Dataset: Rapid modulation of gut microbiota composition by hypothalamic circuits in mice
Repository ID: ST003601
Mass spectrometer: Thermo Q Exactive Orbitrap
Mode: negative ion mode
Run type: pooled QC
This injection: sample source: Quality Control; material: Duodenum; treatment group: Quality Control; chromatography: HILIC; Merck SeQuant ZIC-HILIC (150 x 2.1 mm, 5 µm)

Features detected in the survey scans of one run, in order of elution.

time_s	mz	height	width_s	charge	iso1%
1769	91.0219	3.8e4	32	-	-
1772	122.9771	3.1e4	26	-	-
1772	182.9655	2.5e4	35	-	-
1775	83.0255	3.6e5	131	-	-
1775	146.9729	5.9e4	71	-	-
1775	98.0256	2.4e4	55	-	-
1779	70.9461	8.1e4	51	-	-
1779	146.9613	5.9e4	25	-	-
1779	191.1083	3.1e4	77	-	-
1779	202.9297	3.0e4	100	-	-
1779	424.1772	2.5e4	35	-	-
1782	140.9818	2.9e4	68	-	-
1782	201.9069	2.7e4	35	-	-
1782	86.9973	2.0e4	13	-	-
1785	100.0048	2.8e4	90	-	-
1785	168.8332	2.1e4	22	-	-
1788	182.9822	4.1e5	48	-	-
1788	82.9724	3.4e5	164	-	-
1788	166.8376	2.8e4	29	-	-
1791	135.9221	4.0e5	122	-	-
1791	140.0114	5.6e4	164	-	-
1791	332.9160	3.1e4	64	-	-
1791	117.9299	2.8e4	19	-	-
1795	106.0422	5.8e5	19	-	-
1795	83.0255	4.7e5	26	-	-
1795	136.0528	1.0e5	13	-	-
1795	139.0049	7.9e4	106	-	-
1795	137.0002	4.4e4	26	-	-
1795	121.0420	3.7e4	52	-	-
1795	68.0141	3.1e4	96	-	-
1798	182.9228	6.6e4	135	-	-
1798	212.9797	3.1e4	26	-	-
1801	90.9809	1.8e5	58	-	-
1801	70.9462	9.4e4	16	-	-
1801	119.9500	4.9e4	190	-	-
1801	184.9852	3.2e4	32	-	-
1801	211.0364	2.9e4	16	-	-
1801	145.0164	2.8e4	29	-	-
1801	103.0410	2.6e4	36	-	-
1801	187.0265	2.2e4	42	-	-
1804	66.0097	3.5e5	164	-	-
1804	182.9751	7.6e4	84	-	-
1804	222.8962	3.2e4	97	-	-
1804	215.8774	2.4e4	22	-	-
1807	183.0549	7.0e4	87	-	-
1811	161.9146	2.5e4	42	-	-
1814	134.9770	3.6e4	158	-	-
1814	92.0351	3.1e4	16	-	-
1814	146.9479	2.4e4	29	-	-
1814	188.8891	2.2e4	42	-	-
1814	299.9190	2.1e4	16	-	-
1817	83.0255	4.7e5	39	-	-
1817	200.9557	3.8e4	107	-	-
1817	173.0829	3.5e4	175	-	-
1817	112.8973	3.4e4	36	-	-
1817	113.0190	2.3e4	42	-	-
1820	91.0275	1.7e5	55	-	-
1820	183.0005	1.3e5	141	-	-
1820	140.9874	1.0e5	130	-	-
1820	229.0860	4.3e4	84	-	-
1820	62.0013	2.9e4	100	-	-
1820	183.0189	2.3e4	23	-	-
1820	142.0521	2.3e4	23	-	-
1820	347.8611	2.1e4	26	-	-
1824	297.9850	3.2e4	71	-	-
1824	112.9548	2.0e4	55	-	-
1827	90.9811	1.6e5	81	-	-
1827	162.8429	1.3e5	26	-	-
1827	154.8819	3.8e4	84	-	-
1827	222.9029	2.8e4	39	-	-
1827	186.9192	2.3e4	19	-	-
1827	119.9872	2.3e4	23	-	-
1827	112.0054	2.3e4	32	-	-
1830	191.8594	5.1e4	52	-	-
1830	295.8202	2.6e4	23	-	-
1830	146.0218	2.5e4	29	-	-
1830	155.8752	2.4e4	23	-	-
1830	139.9172	1.9e4	29	-	-
1830	147.0212	1.7e4	48	-	-
1833	132.8691	5.4e5	13	-	-
1833	94.0121	2.6e4	26	-	-
1833	180.8412	2.1e4	29	-	-
1833	419.0100	2.0e4	23	-	-
1833	208.8455	1.7e4	26	-	-
1833	155.8669	1.6e4	39	-	-
1833	63.0084	1.3e4	32	-	-
1837	82.9723	4.0e5	29	-	-
1837	211.0363	2.5e4	26	-	-
1837	780.3718	1.9e4	13	-	-
1840	91.0004	2.3e5	42	-	-
1840	112.9828	6.8e4	49	-	-
1840	135.0212	5.4e4	39	-	-
1840	166.8617	4.5e4	126	-	-
1840	98.9077	2.9e4	23	-	-
1840	115.0414	2.4e4	90	-	-
1840	74.9403	2.3e4	32	-	-
1840	121.0168	1.7e4	16	-	-
1843	91.0283	1.3e5	32	-	-
1843	204.9741	2.8e4	49	-	-
1843	145.9247	2.8e4	68	-	-
1843	132.0216	2.4e4	29	-	-
1843	123.9356	2.3e4	55	-	-
1843	98.0256	2.3e4	26	-	-
1843	168.8332	1.5e4	16	-	-
1846	188.0106	3.8e4	174	-	-
1846	130.0521	3.7e4	142	-	-
1846	112.9924	3.7e4	65	-	-
1846	181.0376	3.3e4	87	-	-
1846	154.9327	3.0e4	213	-	-
1846	171.8327	2.7e4	58	-	-
1850	200.0322	2.9e4	68	-	-
1850	197.0231	2.6e4	13	-	-
1850	200.9320	2.5e4	26	-	-
1850	199.8874	2.4e4	88	-	-
1850	161.9146	2.0e4	36	-	-
1850	84.0288	2.0e4	39	-	-
1853	106.0422	4.7e5	10	-	-
1853	110.0372	2.1e5	10	-	-
1853	136.0529	1.1e5	13	-	-
1853	183.0572	6.1e4	75	-	-
1853	122.0373	5.3e4	29	-	-
1853	146.9607	4.4e4	32	-	-
1853	229.0888	3.5e4	42	-	-
1853	166.0553	3.1e4	26	-	-
1853	249.0155	2.3e4	26	-	-
1856	182.9634	2.4e4	19	-	-
1856	241.8992	2.1e4	29	-	-
1859	353.2005	3.0e4	91	-	-
1859	247.9887	2.6e4	26	-	-
1859	119.0263	2.6e4	58	-	-
1859	102.0206	2.5e4	55	-	-
1866	164.8921	3.2e4	19	-	-
1866	251.8384	3.1e4	58	-	-
1866	211.0364	2.5e4	23	-	-
1866	194.0831	2.3e4	71	-	-
1866	201.9978	2.2e4	32	-	-
1866	179.0107	1.4e4	23	-	-
1869	66.0097	4.8e5	65	-	-
1869	165.0314	1.1e5	171	-	-
1869	140.0114	6.9e4	146	-	-
1869	142.9740	3.4e4	113	-	-
1869	182.9708	3.0e4	39	-	-
1869	399.2753	2.8e4	68	-	-
1872	112.9827	5.4e4	23	-	-
1872	149.9891	4.0e4	33	-	-
1872	195.0519	3.4e4	36	-	-
1872	143.0361	2.3e4	55	-	-
1875	132.8691	6.2e5	45	-	-
1875	229.0893	3.6e4	19	-	-
1875	68.0142	2.8e4	55	-	-
1875	90.9862	2.8e4	68	-	-
1875	73.0296	1.6e4	32	-	-
1879	90.9814	1.4e5	32	-	-
1879	84.0096	1.3e5	191	-	-
1882	172.9587	3.4e4	65	-	-
1882	273.0753	2.7e4	84	-	-
1882	82.0301	2.5e4	58	-	-
1882	253.8348	2.4e4	75	-	-
1882	203.0360	2.4e4	62	-	-
1885	66.0097	4.3e5	23	-	-
1885	132.0216	2.2e4	33	-	-
1885	162.9136	2.1e4	42	-	-
1885	156.0319	1.5e4	26	-	-
1888	247.9887	2.6e4	49	-	-
1888	112.9548	2.4e4	91	-	-
1888	146.0219	2.4e4	23	-	-
1888	183.0139	2.1e4	52	-	-
1888	74.9403	2.1e4	26	-	-
1892	91.0016	6.5e5	78	-	-
1892	124.9852	6.0e5	152	-	-
1892	137.0004	6.1e4	78	-	-
1892	92.0106	3.5e4	75	-	-
1892	168.8880	3.0e4	49	-	-
1892	129.0400	2.7e4	58	-	-
1892	192.9296	2.5e4	16	-	-
1892	316.9107	2.0e4	33	-	-
1895	200.9319	2.8e4	29	-	-
1895	159.9731	2.6e4	101	-	-
1895	167.0473	2.5e4	36	-	-
1895	128.9305	2.4e4	29	-	-
1895	113.0193	2.1e4	59	-	-
1895	195.9765	2.0e4	26	-	-
1895	84.0207	1.8e4	26	-	-
1898	91.0018	5.0e5	36	-	-
1898	83.0255	4.6e5	36	-	-
1898	146.9608	5.1e4	26	-	-
1898	112.8973	3.4e4	91	-	-
1898	121.0420	3.0e4	101	-	-
1902	182.9218	7.7e4	29	-	-
1902	146.9733	6.1e4	59	-	-
1902	114.9929	3.8e4	88	-	-
1902	424.1775	3.1e4	123	-	-
1902	94.0166	3.1e4	42	-	-
1902	204.9325	3.1e4	42	-	-
1902	251.8384	2.8e4	26	-	-
1902	350.1254	2.8e4	33	-	-
1902	128.9954	2.7e4	26	-	-
1902	102.0205	2.7e4	23	-	-
1902	119.0262	2.4e4	42	-	-
1905	106.0422	1.6e5	23	-	-
